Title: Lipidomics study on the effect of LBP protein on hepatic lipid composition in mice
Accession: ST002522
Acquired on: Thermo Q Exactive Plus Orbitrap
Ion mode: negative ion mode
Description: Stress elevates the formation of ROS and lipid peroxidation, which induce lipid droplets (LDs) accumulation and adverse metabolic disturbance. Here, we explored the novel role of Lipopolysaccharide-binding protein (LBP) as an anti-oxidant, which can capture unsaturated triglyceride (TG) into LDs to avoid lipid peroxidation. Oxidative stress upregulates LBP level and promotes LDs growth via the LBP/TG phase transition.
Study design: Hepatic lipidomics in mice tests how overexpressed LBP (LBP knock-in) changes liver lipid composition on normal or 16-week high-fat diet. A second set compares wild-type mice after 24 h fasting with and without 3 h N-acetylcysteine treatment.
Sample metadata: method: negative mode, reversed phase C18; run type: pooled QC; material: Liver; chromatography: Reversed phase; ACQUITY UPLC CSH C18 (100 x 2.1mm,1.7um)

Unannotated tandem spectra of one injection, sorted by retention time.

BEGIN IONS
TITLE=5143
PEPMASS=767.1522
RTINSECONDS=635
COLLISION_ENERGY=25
303.2307 100
283.2622 43
480.3062 8
259.2411 7
140.0099 3
END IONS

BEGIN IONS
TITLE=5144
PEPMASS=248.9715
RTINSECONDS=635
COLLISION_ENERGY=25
248.9713 100
182.9611 1
201.1038 1
88.9184 1
END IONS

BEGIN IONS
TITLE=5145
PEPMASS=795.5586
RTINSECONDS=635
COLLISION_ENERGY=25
304.2339 100
303.2300 89
330.2490 65
795.5574 65
284.2672 57
331.2551 49
305.2364 44
310.2808 43
329.2456 42
283.2616 33
309.2776 28
311.2841 24
283.9771 15
285.2673 14
314.2436 11
140.9331 10
END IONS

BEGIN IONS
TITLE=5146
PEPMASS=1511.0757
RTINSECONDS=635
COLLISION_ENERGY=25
281.2465 100
303.2307 85
283.2621 36
766.5359 36
742.5353 31
480.3042 7
279.2316 6
259.2410 6
478.2905 4
767.5320 4
140.0104 4
304.2371 3
END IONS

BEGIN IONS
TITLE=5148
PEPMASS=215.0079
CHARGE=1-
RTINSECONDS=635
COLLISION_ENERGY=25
215.0078 100
215.0563 1
END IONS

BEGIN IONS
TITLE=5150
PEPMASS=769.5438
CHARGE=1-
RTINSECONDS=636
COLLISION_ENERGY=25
304.2343 100
305.2374 69
303.2308 60
769.5441 53
284.2655 41
283.2622 31
285.2683 25
306.2401 19
482.3131 9
260.2453 8
286.2713 8
140.0102 7
259.2418 5
481.3107 5
196.0356 5
483.3146 4
261.2477 4
END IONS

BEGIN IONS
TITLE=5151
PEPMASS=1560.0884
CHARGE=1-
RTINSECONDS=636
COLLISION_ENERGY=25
303.2307 100
283.2623 44
329.2465 36
792.5497 35
766.5342 31
309.2779 16
480.3065 9
259.2409 6
304.2340 5
301.5486 4
140.0101 4
506.3200 4
196.0363 3
END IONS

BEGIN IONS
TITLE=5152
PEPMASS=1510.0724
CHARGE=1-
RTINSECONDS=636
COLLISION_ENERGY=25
281.2468 100
303.2308 86
766.5333 59
283.2615 40
742.5359 39
480.3078 12
301.5278 11
259.2425 6
140.0098 6
101.2736 5
END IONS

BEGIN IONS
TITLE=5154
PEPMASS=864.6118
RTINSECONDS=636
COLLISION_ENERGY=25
96.9584 100
327.2316 46
804.5881 40
283.2383 17
494.3585 10
79.9557 5
347.1378 4
303.2310 4
110.9206 4
267.2864 4
545.9868 4
125.0353 3
END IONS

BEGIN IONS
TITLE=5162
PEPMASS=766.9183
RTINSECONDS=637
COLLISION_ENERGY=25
303.2307 100
283.2621 43
480.3066 8
259.2410 7
END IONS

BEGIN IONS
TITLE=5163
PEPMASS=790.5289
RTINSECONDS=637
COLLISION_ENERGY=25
327.2307 100
283.2682 78
790.5338 48
480.3046 19
283.2360 18
196.0362 9
703.5186 8
140.0108 7
282.2501 6
229.1944 6
645.6407 4
316.7918 4
594.4341 4
213.9875 4
714.5049 4
216.1579 4
END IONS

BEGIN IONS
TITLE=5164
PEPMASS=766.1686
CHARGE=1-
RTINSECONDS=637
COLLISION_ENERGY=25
303.2310 100
283.2633 42
719.9658 31
371.7160 24
END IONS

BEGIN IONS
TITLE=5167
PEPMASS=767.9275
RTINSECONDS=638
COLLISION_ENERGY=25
303.2307 100
304.2341 91
283.2621 47
284.2657 35
481.3095 9
480.3065 7
259.2408 7
140.0101 6
260.2450 5
196.0362 4
END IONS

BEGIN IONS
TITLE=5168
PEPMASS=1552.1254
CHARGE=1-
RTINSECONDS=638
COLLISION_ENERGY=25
303.2304 100
766.5352 58
283.2631 40
480.3008 11
158.1056 8
85.1074 8
259.2389 7
244.1923 7
540.7788 7
78.6605 7
372.6973 7
103.3771 7
126.2098 6
END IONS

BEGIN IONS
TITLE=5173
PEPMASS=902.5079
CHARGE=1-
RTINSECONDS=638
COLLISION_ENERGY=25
303.2310 100
766.5349 71
283.2625 36
480.3054 12
112.9841 10
834.5211 9
856.4985 5
259.2408 4
254.0488 3
END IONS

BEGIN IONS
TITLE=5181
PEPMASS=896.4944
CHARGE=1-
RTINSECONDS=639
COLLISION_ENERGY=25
896.4903 100
564.2607 34
303.2299 25
433.1890 25
584.2246 21
297.9995 20
648.9310 10
283.2630 9
126.9033 9
279.9878 8
98.8914 7
635.9534 7
281.9157 6
END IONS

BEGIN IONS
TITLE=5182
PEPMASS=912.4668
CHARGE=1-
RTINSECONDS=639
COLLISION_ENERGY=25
580.2335 100
820.4535 76
536.2421 52
285.9764 39
600.1991 36
552.2339 22
554.1932 15
556.2097 13
78.9569 13
110.0047 12
912.4605 12
283.0810 11
225.2484 11
688.7302 11
215.1405 10
80.9216 10
END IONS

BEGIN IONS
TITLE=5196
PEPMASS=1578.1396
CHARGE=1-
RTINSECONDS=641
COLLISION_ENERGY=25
303.2307 100
766.5349 52
283.2622 40
480.3060 9
259.2412 6
767.5391 4
304.2341 4
140.0101 4
END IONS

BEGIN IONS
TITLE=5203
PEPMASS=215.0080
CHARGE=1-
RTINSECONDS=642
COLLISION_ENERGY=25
215.0078 100
214.9579 1
END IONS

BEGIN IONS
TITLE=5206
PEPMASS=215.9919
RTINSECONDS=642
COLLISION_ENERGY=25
215.9916 100
144.0071 2
END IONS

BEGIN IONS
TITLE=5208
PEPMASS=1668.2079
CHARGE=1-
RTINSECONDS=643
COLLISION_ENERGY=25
305.2463 100
796.5814 71
283.2622 33
508.3373 6
797.5857 4
END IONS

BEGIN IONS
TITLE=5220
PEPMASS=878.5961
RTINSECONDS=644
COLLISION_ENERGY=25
878.5975 100
279.2310 60
742.5339 42
283.2627 27
327.2292 12
832.5093 8
818.5640 8
112.9839 6
810.5197 5
480.3036 3
438.1178 3
251.7524 3
490.2752 3
504.3134 3
339.8212 2
END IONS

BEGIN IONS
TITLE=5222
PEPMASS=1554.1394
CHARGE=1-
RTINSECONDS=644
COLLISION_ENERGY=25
279.2306 100
742.5346 45
283.2619 33
480.3066 5
743.5359 3
END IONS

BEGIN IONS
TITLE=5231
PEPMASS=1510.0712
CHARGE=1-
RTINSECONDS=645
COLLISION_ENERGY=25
279.2309 100
283.2622 38
280.2341 27
742.5330 26
743.5399 19
303.2302 17
766.5363 9
284.2657 8
480.3060 5
301.5298 4
140.0103 3
END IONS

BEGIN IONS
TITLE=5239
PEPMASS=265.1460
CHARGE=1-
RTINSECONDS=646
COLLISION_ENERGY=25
265.1460 100
96.9584 7
END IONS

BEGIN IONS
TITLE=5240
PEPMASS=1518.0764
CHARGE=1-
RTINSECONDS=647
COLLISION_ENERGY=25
279.2307 100
742.5345 33
283.2636 32
280.2337 24
743.5389 22
327.2306 16
331.2619 13
301.5338 10
774.5312 9
284.2652 8
464.3102 6
480.3065 5
751.5429 4
END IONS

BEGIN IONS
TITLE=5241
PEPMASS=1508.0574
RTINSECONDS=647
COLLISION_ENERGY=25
279.2306 100
742.5355 48
283.2630 27
301.5309 6
480.3057 5
284.2674 5
1508.0415 4
367.8600 4
422.4996 4
795.4634 4
98.2687 4
942.4327 4
886.3779 4
927.3493 3
875.7361 3
419.3664 3
110.7590 3
END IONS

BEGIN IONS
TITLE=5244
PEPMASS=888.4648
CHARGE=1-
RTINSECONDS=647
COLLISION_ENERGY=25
580.2318 100
796.4517 93
536.2386 50
576.1968 36
112.9838 35
285.9744 27
532.2098 22
241.0077 17
283.2634 16
279.2278 14
305.2474 13
144.8952 11
742.0767 11
782.8964 11
434.7541 10
110.9349 10
281.0421 10
END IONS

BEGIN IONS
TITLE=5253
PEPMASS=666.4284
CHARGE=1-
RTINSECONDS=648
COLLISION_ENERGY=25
126.9032 100
END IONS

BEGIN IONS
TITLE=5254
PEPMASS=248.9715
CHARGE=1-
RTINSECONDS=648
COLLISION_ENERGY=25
248.9713 100
112.9838 1
205.0838 1
133.0199 1
END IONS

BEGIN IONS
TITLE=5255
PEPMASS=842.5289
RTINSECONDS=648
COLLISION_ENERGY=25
327.2304 100
781.6200 71
774.5380 67
782.6243 36
283.2397 29
464.3110 28
96.9583 24
168.0409 16
78.9574 15
229.1952 7
786.3087 6
409.3701 6
END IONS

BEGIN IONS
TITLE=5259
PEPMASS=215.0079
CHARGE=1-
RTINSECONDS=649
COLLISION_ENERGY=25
215.0079 100
215.0569 1
215.0471 1
END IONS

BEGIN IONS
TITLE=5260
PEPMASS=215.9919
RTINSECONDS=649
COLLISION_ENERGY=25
215.9915 100
144.0074 2
END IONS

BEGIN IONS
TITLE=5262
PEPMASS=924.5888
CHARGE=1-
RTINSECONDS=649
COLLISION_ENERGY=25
112.9838 100
856.5140 7
END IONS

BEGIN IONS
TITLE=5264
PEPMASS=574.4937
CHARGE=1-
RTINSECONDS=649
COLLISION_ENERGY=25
450.1902 100
389.7704 79
122.1268 76
155.1996 71
124.0242 69
144.8846 67
END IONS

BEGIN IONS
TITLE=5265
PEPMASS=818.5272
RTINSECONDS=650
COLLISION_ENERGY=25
281.2464 100
331.2621 94
758.5668 74
750.5403 40
269.2465 30
267.2310 24
295.2616 23
255.2301 10
436.2794 10
283.2610 9
253.2149 7
494.3235 6
303.2312 4
526.2712 3
END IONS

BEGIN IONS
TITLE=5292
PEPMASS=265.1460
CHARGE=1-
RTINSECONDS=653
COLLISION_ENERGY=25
265.1460 100
96.9583 6
END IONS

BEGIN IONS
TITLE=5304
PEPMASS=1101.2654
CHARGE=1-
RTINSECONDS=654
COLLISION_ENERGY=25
223.0264 100
165.0390 94
91.0203 43
149.0075 37
239.0576 26
224.0273 20
225.0244 14
166.0393 12
92.9997 10
167.0361 8
240.0577 5
721.2799 5
896.4936 4
545.5363 4
402.2226 4
438.7933 4
END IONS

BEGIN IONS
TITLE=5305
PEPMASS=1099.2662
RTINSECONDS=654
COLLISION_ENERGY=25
165.0390 100
223.0263 91
91.0202 38
149.0079 30
239.0578 28
92.9994 8
663.7650 5
228.9612 4
281.2693 4
END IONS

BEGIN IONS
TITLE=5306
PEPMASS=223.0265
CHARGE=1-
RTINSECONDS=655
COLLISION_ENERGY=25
223.0263 100
179.1059 2
168.0373 1
154.9948 1
END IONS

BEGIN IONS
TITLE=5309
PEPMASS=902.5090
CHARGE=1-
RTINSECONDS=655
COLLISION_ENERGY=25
303.2307 100
766.5339 71
283.2632 34
834.5223 15
480.3048 8
112.9836 8
259.2393 6
144.8991 5
END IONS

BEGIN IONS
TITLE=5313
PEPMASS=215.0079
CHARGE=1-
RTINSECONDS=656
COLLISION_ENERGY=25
215.0078 100
215.0568 1
215.0469 1
END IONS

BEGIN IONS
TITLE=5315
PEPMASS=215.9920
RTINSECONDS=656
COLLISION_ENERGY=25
215.9917 100
144.0070 3
END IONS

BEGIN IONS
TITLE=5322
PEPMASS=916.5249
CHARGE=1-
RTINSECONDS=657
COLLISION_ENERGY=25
303.2307 100
780.5500 77
297.2780 32
112.9837 11
848.5281 10
305.2472 9
494.3239 9
126.9033 9
241.0101 7
311.2916 7
870.4952 4
259.2395 3
144.8817 3
584.2209 3
END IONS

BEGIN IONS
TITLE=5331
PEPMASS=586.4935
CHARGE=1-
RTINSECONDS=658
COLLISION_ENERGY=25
586.4868 100
84.8674 10
242.1848 9
80.9248 9
99.9020 9
160.9558 8
END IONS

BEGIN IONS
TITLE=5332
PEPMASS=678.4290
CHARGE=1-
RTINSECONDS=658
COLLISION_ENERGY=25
126.9030 100
227.2646 5
END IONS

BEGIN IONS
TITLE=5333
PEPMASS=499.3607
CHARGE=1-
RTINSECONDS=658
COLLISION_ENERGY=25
255.2305 100
125.0951 92
187.0952 52
261.1319 51
499.3625 41
243.1208 35
110.9396 10
197.2313 9
169.0829 9
299.1585 7
END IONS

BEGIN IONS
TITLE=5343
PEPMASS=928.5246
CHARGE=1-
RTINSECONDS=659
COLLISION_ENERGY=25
329.2456 100
792.5496 79
283.2618 38
285.2556 19
480.3031 12
112.9835 9
860.5321 8
570.1998 6
417.3375 4
132.1490 4
128.9584 4
391.4219 4
140.0091 4
280.9003 4
126.0865 4
END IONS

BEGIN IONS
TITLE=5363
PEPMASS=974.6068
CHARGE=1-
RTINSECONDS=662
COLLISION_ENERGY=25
112.9838 100
174.9535 18
305.2432 8
770.5553 6
146.9596 5
284.2645 4
197.9065 4
286.0959 4
81.0301 3
END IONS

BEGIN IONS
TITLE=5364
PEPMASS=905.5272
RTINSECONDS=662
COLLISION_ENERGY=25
305.2465 100
769.5554 89
306.2502 60
283.2621 39
284.2654 19
768.5468 17
837.5337 8
112.9839 8
480.3087 6
859.5206 5
140.0100 5
481.3038 5
END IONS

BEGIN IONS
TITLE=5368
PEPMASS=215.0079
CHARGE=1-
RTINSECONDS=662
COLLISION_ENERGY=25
215.0078 100
214.9590 1
215.0559 1
215.1274 1
END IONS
